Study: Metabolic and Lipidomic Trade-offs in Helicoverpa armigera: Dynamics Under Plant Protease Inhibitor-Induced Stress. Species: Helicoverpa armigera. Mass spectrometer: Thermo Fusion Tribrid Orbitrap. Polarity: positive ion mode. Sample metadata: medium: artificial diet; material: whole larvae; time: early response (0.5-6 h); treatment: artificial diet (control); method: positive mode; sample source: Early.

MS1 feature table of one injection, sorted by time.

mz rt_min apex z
277.189 0.95 8.8e4 -
409.232 0.95 8.6e4 -
542.283 0.95 7.8e4 -
269.113 0.95 7.7e4 -
283.116 0.95 7.6e4 -
464.283 0.95 7.3e4 -
412.303 0.95 7.0e4 -
263.089 0.95 6.0e4 -
323.160 0.95 5.4e4 -
266.150 0.95 5.0e4 -
255.194 0.95 4.9e4 -
347.180 0.95 4.6e4 -
475.277 0.98 1.1e6 -
260.257 0.98 5.1e5 -
331.246 0.98 3.0e5 1
502.288 0.98 2.5e5 1
258.277 0.98 2.3e5 -
370.329 0.98 2.2e5 -
394.233 0.98 1.8e5 -
375.209 0.98 1.2e5 -
418.220 0.98 1.1e5 -
356.145 0.98 1.0e5 -
338.267 0.98 9.0e4 -
253.178 0.98 8.6e4 -
376.303 0.98 7.6e4 -
514.249 0.98 6.1e4 -
279.193 0.98 5.0e4 -
371.252 0.98 4.5e4 -
421.196 0.98 4.4e4 -
558.313 1.01 1.0e6 1
574.287 1.01 8.8e5 1
556.297 1.01 6.7e5 1
572.271 1.01 5.0e5 1
556.357 1.01 3.3e5 -
460.360 1.01 1.8e5 -
377.170 1.01 1.6e5 -
445.264 1.01 7.5e4 -
379.185 1.04 8.9e5 1
476.274 1.04 7.9e5 1
351.250 1.04 7.7e5 1
